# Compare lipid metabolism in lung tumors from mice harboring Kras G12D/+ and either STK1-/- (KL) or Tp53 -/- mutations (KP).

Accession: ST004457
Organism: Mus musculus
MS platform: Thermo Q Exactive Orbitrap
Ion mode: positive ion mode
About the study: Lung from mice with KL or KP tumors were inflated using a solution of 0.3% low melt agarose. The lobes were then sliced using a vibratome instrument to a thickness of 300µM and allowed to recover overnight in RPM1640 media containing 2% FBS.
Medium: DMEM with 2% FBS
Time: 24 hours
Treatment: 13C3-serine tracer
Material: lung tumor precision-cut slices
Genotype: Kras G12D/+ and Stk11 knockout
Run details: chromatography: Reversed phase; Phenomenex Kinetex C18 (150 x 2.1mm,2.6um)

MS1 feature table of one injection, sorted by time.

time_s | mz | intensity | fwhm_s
1036 | 906.755 | 6.3e6 | 33
1036 | 802.750 | 6.1e6 | 28
1036 | 979.852 | 4.8e6 | 27
1036 | 1426.392 | 4.5e6 | 10
1036 | 1424.392 | 2.5e6 | 12
1036 | 1428.390 | 2.4e6 | 10
1036 | 818.662 | 9.1e5 | 9
1036 | 838.749 | 8.9e5 | 7
1036 | 886.849 | 8.9e5 | 11
1036 | 623.503 | 7.1e5 | 18
1036 | 1430.388 | 6.6e5 | 15
1036 | 912.838 | 6.4e5 | 24
1036 | 916.795 | 8.3e5 | 38
1037 | 867.837 | 8.9e5 | 17
1038 | 867.781 | 1.4e6 | 24
1038 | 1429.389 | 1.2e6 | 10
1038 | 936.832 | 1.2e6 | 23
1038 | 839.753 | 5.7e5 | 12
1038 | 978.848 | 6.5e6 | 35
1038 | 1427.391 | 3.5e6 | 12
1038 | 1425.393 | 3.4e6 | 12
1038 | 799.679 | 2.8e6 | 14
1038 | 956.769 | 1.9e6 | 23
1038 | 982.861 | 1.5e6 | 31
1038 | 1003.755 | 9.0e5 | 15
1038 | 628.603 | 7.2e5 | 21
1038 | 815.653 | 6.6e5 | 14
1039 | 884.841 | 3.1e6 | 13
1039 | 959.778 | 2.3e6 | 22
1039 | 980.856 | 2.0e6 | 26
1039 | 1003.852 | 1.8e6 | 58
1039 | 866.833 | 1.4e6 | 17
1039 | 1000.806 | 1.0e6 | 14
1039 | 935.860 | 7.7e5 | 41
1039 | 521.457 | 6.7e5 | 12
1039 | 827.744 | 6.6e5 | 7
1039 | 801.686 | 6.1e5 | 15
1039 | 824.734 | 5.8e5 | 12
1039 | 803.692 | 1.6e6 | 31
1039 | 1647.449 | 1.2e6 | 20
1039 | 577.519 | 1.1e6 | 29
1039 | 860.753 | 8.8e5 | 14
1040 | 1000.745 | 7.6e5 | 28
1040 | 999.802 | 4.1e6 | 14
1040 | 800.682 | 1.5e6 | 13
1040 | 787.665 | 7.8e5 | 14
1041 | 934.822 | 4.2e6 | 24
1041 | 1002.848 | 2.6e6 | 57
1041 | 934.856 | 1.7e6 | 34
1041 | 1002.751 | 1.4e6 | 14
1041 | 866.783 | 1.1e6 | 12
1041 | 936.799 | 8.1e5 | 14
1041 | 722.666 | 1.5e6 | 9
1041 | 937.834 | 1.1e6 | 17
1041 | 863.827 | 1.0e6 | 16
1042 | 917.798 | 5.9e5 | 38
1042 | 1012.926 | 5.7e5 | 32
1043 | 687.629 | 5.8e5 | 9
1044 | 1650.447 | 1.1e6 | 23
1044 | 890.764 | 8.0e5 | 16
1044 | 769.671 | 6.3e5 | 14
1044 | 887.817 | 2.6e6 | 21
1044 | 862.822 | 1.5e6 | 23
1044 | 763.664 | 1.1e6 | 12
1044 | 908.837 | 1.1e6 | 15
1044 | 958.858 | 9.8e5 | 15
1044 | 1646.449 | 8.0e5 | 23
1044 | 836.676 | 7.7e5 | 12
1044 | 564.543 | 7.1e5 | 21
1045 | 934.791 | 1.3e6 | 18
1045 | 810.661 | 8.5e5 | 9
1045 | 748.682 | 8.5e5 | 11
1046 | 762.661 | 2.1e6 | 13
1046 | 768.666 | 8.1e5 | 10
1046 | 933.790 | 1.7e6 | 17
1046 | 889.764 | 1.4e6 | 38
1047 | 937.800 | 7.2e5 | 13
1048 | 886.814 | 2.9e6 | 26
1048 | 958.822 | 1.8e6 | 23
1048 | 782.723 | 8.2e5 | 19
1048 | 903.783 | 5.7e5 | 7
1049 | 967.808 | 6.7e5 | 9
1050 | 1721.468 | 7.1e5 | 15
1050 | 701.621 | 1.4e6 | 27
1051 | 941.699 | 2.8e6 | 16
1051 | 965.802 | 1.9e6 | 16
1051 | 1034.911 | 1.3e6 | 21
1051 | 602.513 | 8.5e5 | 14
1052 | 696.665 | 5.0e6 | 21
1052 | 944.710 | 4.7e6 | 15
1052 | 959.824 | 1.4e6 | 20
1052 | 563.540 | 1.3e6 | 24
1052 | 1723.466 | 8.0e5 | 14
1052 | 964.799 | 7.6e5 | 9
1052 | 775.716 | 6.8e5 | 16
1052 | 961.832 | 6.3e5 | 10
1052 | 1022.798 | 6.3e5 | 13
1052 | 957.790 | 5.9e5 | 23
1052 | 887.772 | 2.0e6 | 14
1052 | 942.703 | 1.8e6 | 16
1052 | 800.713 | 1.8e6 | 12
1052 | 966.806 | 1.5e6 | 12
1052 | 962.792 | 1.5e6 | 13
1052 | 752.728 | 9.6e5 | 21
1053 | 953.792 | 2.1e6 | 15
1055 | 813.684 | 1.2e6 | 3
1055 | 707.542 | 1.1e6 | 3
1055 | 698.672 | 8.8e5 | 22
1055 | 864.766 | 7.9e5 | 12
1055 | 811.668 | 7.8e5 | 3
1055 | 810.601 | 7.2e5 | 5
1055 | 887.711 | 6.3e5 | 17
1055 | 807.573 | 6.2e5 | 12
1055 | 786.601 | 6.1e5 | 8
1055 | 963.796 | 8.3e5 | 15
1055 | 1018.786 | 7.6e5 | 13
1055 | 1722.467 | 7.2e5 | 15
1055 | 761.589 | 6.9e5 | 8
1055 | 841.810 | 6.0e5 | 14
1056 | 599.503 | 6.9e5 | 18
1056 | 526.482 | 6.1e5 | 14
1057 | 932.769 | 2.4e6 | 16
1057 | 1021.796 | 7.5e5 | 11
1057 | 843.817 | 6.8e5 | 10
1057 | 840.765 | 6.8e5 | 8
1057 | 1724.465 | 5.8e5 | 16
1057 | 833.783 | 2.0e6 | 14
1057 | 831.776 | 2.0e6 | 14
1057 | 858.755 | 1.7e6 | 16
1057 | 862.768 | 1.1e6 | 16
1057 | 978.803 | 6.2e5 | 11
1057 | 845.822 | 6.0e5 | 10
1057 | 865.769 | 5.8e5 | 11
1058 | 935.778 | 1.9e6 | 16
1058 | 911.811 | 7.6e5 | 9
1058 | 900.776 | 3.6e6 | 14
1058 | 828.704 | 1.7e6 | 17
1058 | 829.769 | 1.7e6 | 16
1058 | 835.790 | 1.5e6 | 15
1058 | 933.772 | 1.4e6 | 15
1058 | 828.766 | 1.1e6 | 16
1058 | 890.721 | 9.3e5 | 14
1058 | 980.811 | 7.3e5 | 5
1058 | 940.793 | 6.5e5 | 20
1059 | 976.735 | 6.6e6 | 14
1059 | 899.710 | 6.1e6 | 16
1059 | 855.775 | 4.6e6 | 12
1059 | 989.699 | 2.0e6 | 16
1059 | 861.765 | 1.9e6 | 15
1059 | 903.785 | 1.8e6 | 12
1059 | 825.695 | 1.4e6 | 14
1059 | 834.786 | 1.4e6 | 13
1059 | 774.712 | 1.0e6 | 18
1059 | 981.814 | 8.1e5 | 12
1059 | 1001.790 | 6.7e5 | 14
1059 | 860.732 | 6.3e5 | 10
1059 | 853.769 | 4.9e6 | 11
1059 | 854.772 | 4.3e6 | 12
1059 | 907.798 | 2.2e6 | 10
1059 | 905.792 | 2.0e6 | 12
1059 | 863.802 | 1.1e6 | 10
1059 | 862.799 | 1.1e6 | 11
1059 | 869.823 | 7.0e5 | 12
1059 | 979.807 | 6.7e5 | 12
1060 | 852.765 | 4.0e6 | 12
1060 | 859.789 | 2.6e6 | 12
1060 | 992.709 | 1.9e6 | 16
1060 | 827.762 | 1.5e6 | 14
1060 | 832.779 | 1.4e6 | 16
1060 | 812.677 | 6.5e5 | 9
1060 | 940.831 | 5.8e5 | 16
1060 | 1204.334 | 2.4e6 | 8
1060 | 854.711 | 1.8e6 | 12
1060 | 904.726 | 1.2e6 | 15
1060 | 860.808 | 6.1e5 | 21
1061 | 983.822 | 6.5e5 | 10
1061 | 851.762 | 4.4e6 | 12
1061 | 664.603 | 2.2e6 | 11
1061 | 991.706 | 6.6e5 | 12
1062 | 902.720 | 5.2e6 | 14
1062 | 993.713 | 1.1e6 | 15
1062 | 1206.333 | 1.1e6 | 9
1062 | 867.815 | 1.0e6 | 11
1062 | 849.694 | 6.6e6 | 13
1062 | 900.713 | 4.0e6 | 18
1062 | 1202.335 | 2.2e6 | 8
1062 | 829.708 | 8.7e5 | 17
1062 | 877.760 | 8.3e5 | 10
1063 | 1203.336 | 2.8e6 | 9
1063 | 868.678 | 2.0e6 | 16
1063 | 915.684 | 1.6e6 | 17
1063 | 990.703 | 1.4e6 | 17
1063 | 866.672 | 1.0e6 | 16
1063 | 826.698 | 9.9e5 | 13
1063 | 1010.792 | 9.3e5 | 15
1064 | 851.701 | 1.5e6 | 13
1064 | 1013.802 | 9.5e5 | 14
1064 | 919.698 | 8.1e5 | 15
1064 | 916.688 | 1.1e6 | 18
1064 | 1011.795 | 6.9e5 | 13
